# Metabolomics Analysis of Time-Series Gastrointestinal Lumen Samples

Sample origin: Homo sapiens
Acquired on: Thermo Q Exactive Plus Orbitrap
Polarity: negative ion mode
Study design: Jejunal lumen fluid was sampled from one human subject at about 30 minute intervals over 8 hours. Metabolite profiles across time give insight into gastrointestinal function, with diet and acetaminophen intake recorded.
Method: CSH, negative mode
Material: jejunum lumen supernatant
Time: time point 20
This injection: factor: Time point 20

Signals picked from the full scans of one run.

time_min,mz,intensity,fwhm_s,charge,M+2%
2.08,351.2294,4.5e5,3,-,-
2.08,361.2579,1.8e5,4,-,-
2.08,276.9418,1.0e5,14,-,-
2.09,399.2733,4.4e5,4,1,-
2.09,210.0583,1.9e5,6,-,-
2.09,299.0049,1.6e5,20,-,-
2.09,213.0220,1.3e5,8,-,-
2.10,349.2345,2.7e5,3,-,-
2.10,254.9598,2.6e5,37,-,-
2.10,352.9276,1.1e5,3,-,-
2.11,363.2195,1.3e5,3,-,-
2.11,146.0231,1.1e5,3,-,-
2.11,437.2890,2.6e5,3,-,-
2.11,364.8879,1.2e5,3,-,-
2.12,301.2160,4.1e5,6,1,-
2.12,116.9708,2.1e5,13,-,-
2.12,194.9046,1.0e5,4,-,-
2.13,310.9009,2.7e5,24,-,-
2.13,236.9701,1.4e5,10,-,-
2.13,214.0647,1.2e5,12,-,-
2.13,412.8941,9.8e4,15,-,-
2.14,159.9740,1.1e5,4,-,-
2.15,240.8693,1.1e5,6,-,-
2.16,314.9265,3.5e5,23,-,-
2.16,288.9076,2.8e5,23,-,-
2.16,445.2199,2.0e5,3,-,-
2.16,414.8857,1.6e5,14,-,-
2.16,409.2432,1.4e5,3,-,-
2.16,434.8598,1.0e5,3,-,-
2.16,496.8879,9.6e4,3,-,-
2.16,268.9002,9.3e4,11,-,-
2.16,297.9962,9.1e4,7,-,-
2.16,242.9843,7.0e4,13,-,-
2.17,262.0198,1.6e5,24,-,-
2.17,363.2194,1.1e5,3,-,-
2.17,141.9809,9.8e4,9,-,-
2.18,212.1342,5.3e5,3,-,-
2.18,174.9606,1.1e5,4,-,-
2.18,136.9352,1.0e5,2,-,-
2.18,215.0808,8.4e4,4,-,-
2.19,568.3599,3.0e5,3,1,-
2.19,561.3776,2.3e5,3,-,-
2.19,341.2682,1.9e5,2,-,-
2.19,332.2691,1.4e5,4,-,-
2.19,508.3393,1.1e5,1,-,-
2.19,375.2738,4.5e5,3,1,-
2.19,139.0054,3.6e5,4,-,-
2.19,368.2455,3.1e5,7,-,-
2.19,469.2642,2.1e5,7,-,-
2.19,419.2553,1.6e5,2,-,-
2.20,399.2732,3.0e5,3,-,-
2.20,209.9331,1.9e5,9,-,-
2.20,664.3788,1.3e5,3,-,-
2.20,370.2426,1.2e5,3,-,-
2.21,212.9258,2.4e5,12,-,-
2.21,479.2122,1.1e5,2,-,-
2.21,393.2825,9.3e4,6,-,-
2.22,211.2268,1.5e5,6,-,-
2.22,406.3206,1.4e5,1,-,-
2.23,387.2500,2.9e5,4,-,-
2.23,401.2347,1.5e5,4,-,-
2.24,265.1467,9.2e4,8,-,-
2.25,364.8878,9.4e4,6,-,-
2.25,374.8931,1.8e5,14,-,-
2.25,212.0479,1.5e5,6,-,-
2.25,418.9111,1.3e5,3,-,-
2.26,401.2891,2.2e5,3,-,-
2.26,212.0993,1.9e5,4,-,-
2.27,215.0032,3.5e5,27,-,-
2.27,287.9103,1.4e5,2,-,-
2.27,116.0238,9.8e4,3,-,-
2.27,217.0377,9.7e4,2,-,-
2.27,316.9225,9.0e4,12,-,-
2.28,118.9678,9.1e4,4,-,-
2.28,234.9196,3.1e5,23,-,-
2.28,393.2938,1.1e5,4,-,-
2.28,474.8518,1.0e5,4,-,-
2.29,246.9799,1.4e5,12,-,-
2.29,213.1357,1.2e5,5,-,-
2.29,201.9481,8.4e4,12,-,-
2.29,215.0808,6.2e4,8,-,-
2.30,358.9447,1.0e5,22,-,-
2.30,336.9629,9.8e4,6,-,-
2.30,305.0220,9.9e4,2,-,-
2.32,197.0472,1.1e5,4,-,-
2.33,432.2152,1.7e5,3,-,-
2.33,213.0209,1.4e5,15,-,-
2.33,316.2088,6.3e4,2,-,-
2.33,354.2379,6.5e5,4,-,-
2.33,356.2340,4.9e5,3,-,-
2.33,413.2205,2.4e5,4,-,-
2.33,536.4715,2.2e5,2,-,-
2.33,339.2133,1.0e5,4,-,-
2.33,501.2405,8.3e4,4,-,-
2.34,419.2375,5.2e5,4,-,-
2.34,514.4900,5.2e5,2,-,-
2.34,315.1874,2.3e5,2,-,-
2.34,615.4561,2.1e5,2,-,-
2.34,319.2443,1.9e5,2,-,-
2.34,377.2268,1.8e5,3,-,-
2.34,139.0215,9.9e4,4,-,-
2.35,587.5055,5.0e5,3,-,-
2.35,226.0893,1.2e5,5,-,-
2.35,295.2243,1.1e5,4,-,-
2.35,254.1126,1.1e5,2,-,-
2.35,321.2404,1.0e5,3,-,-
2.35,137.0258,6.4e5,12,-,-
2.35,313.1905,5.5e5,4,-,-
2.35,301.2372,4.2e5,3,-,-
2.35,440.2815,2.8e5,2,-,-
2.36,358.1498,2.1e5,5,-,-
2.36,420.2408,1.5e5,4,-,-
2.37,135.0342,2.1e5,14,-,-
2.37,588.5082,2.0e5,4,-,-
2.37,293.2476,1.7e5,4,-,-
2.37,211.2255,1.7e5,3,-,-
2.38,505.3732,1.5e5,8,-,-
2.38,401.2892,1.9e5,3,-,-
2.40,393.2829,1.4e5,4,-,-
2.41,297.1515,1.1e5,5,-,-
2.41,445.2194,1.5e5,5,-,-
2.41,434.8597,1.1e5,5,-,-
2.41,204.9691,1.0e5,2,-,-
2.41,200.9484,1.0e5,7,-,-
2.41,297.9963,8.0e4,5,-,-
2.42,389.2894,5.1e5,4,1,-
2.42,292.9446,1.7e5,9,-,-
2.42,141.9809,7.8e4,8,-,-
2.43,124.9666,1.6e5,9,-,-
2.44,292.8903,3.4e5,9,-,-
2.44,116.9707,2.1e5,8,-,-
2.44,209.9330,1.5e5,6,-,-
2.44,299.0048,1.4e5,7,-,-
2.44,213.1355,1.3e5,11,-,-
2.44,236.9154,8.4e4,8,-,-
2.44,496.8885,9.3e4,5,-,-
2.44,268.9000,9.2e4,4,-,-
2.45,234.9196,3.4e5,9,-,-
2.45,414.8856,1.8e5,6,-,-
2.45,370.8671,1.3e5,5,-,-
2.45,227.2004,1.2e5,4,-,-
2.45,300.9107,8.2e4,4,-,-
2.46,286.9107,6.5e5,8,-,-
2.46,364.8876,1.0e5,6,-,-
2.46,381.0077,9.7e4,4,-,-
2.46,409.2430,9.5e4,9,-,-
2.46,287.9102,9.1e4,6,-,-
2.46,293.8900,8.9e4,4,-,-
2.46,174.9605,8.6e4,5,-,-
2.47,144.9729,1.0e5,5,-,-
2.47,276.9417,9.8e4,3,-,-
2.47,197.0472,9.5e4,10,-,-
2.47,240.8695,8.8e4,5,-,-
2.47,374.8930,1.9e5,8,-,-
2.47,159.9739,1.1e5,6,-,-
2.48,223.0188,1.3e5,5,-,-
2.48,175.9516,1.2e5,4,-,-
2.48,215.0807,8.7e4,2,-,-
2.49,396.9290,1.8e5,9,-,-
2.49,336.9084,1.3e5,3,-,-
2.49,138.0180,9.4e4,2,-,-
2.49,439.3043,8.6e4,3,-,-
2.49,212.0211,4.4e5,4,-,-
2.49,126.9996,3.3e5,12,-,-
2.49,212.0991,1.7e5,3,-,-
2.49,213.1326,1.3e5,6,-,-
2.49,412.8940,9.9e4,3,-,-
2.50,212.0924,3.5e5,9,-,-
2.50,418.9114,1.2e5,5,-,-
2.50,358.9444,1.2e5,4,-,-
2.50,352.9275,1.1e5,5,-,-
2.50,116.9327,9.0e4,1,-,-
2.50,157.0853,6.3e4,9,-,-
2.51,314.9265,3.2e5,9,-,-
2.51,148.1115,1.4e5,4,-,-
2.51,284.2661,1.3e5,4,-,-
2.51,215.0085,1.1e5,8,-,-
2.51,395.2765,2.1e5,2,-,-
2.51,372.2737,1.7e5,3,-,-
2.51,178.9436,7.0e4,3,-,-
2.52,390.2776,9.0e4,3,-,-
2.53,505.3731,2.4e5,3,-,-
2.53,463.3264,2.0e5,4,-,-
2.53,378.2736,1.7e5,1,-,-
2.53,213.0186,1.4e5,5,-,-
2.53,212.0544,3.4e5,17,-,-
2.54,269.2473,2.3e5,2,-,-
2.55,456.2144,3.0e5,2,-,-
2.55,156.9957,2.7e5,2,-,-
2.55,439.2357,6.7e5,2,-,-
2.55,293.1748,6.4e5,5,-,-
2.55,382.2296,5.9e5,5,-,-
2.55,345.2602,5.8e5,5,-,-
2.55,457.2082,4.7e5,5,-,-
2.55,139.0053,4.3e5,10,-,-
2.55,365.2301,3.8e5,5,-,-
2.55,403.2424,2.1e5,5,-,-
2.56,317.2235,5.9e5,3,-,-
2.56,661.4704,2.2e5,2,-,-
2.57,343.2644,5.3e5,4,-,-
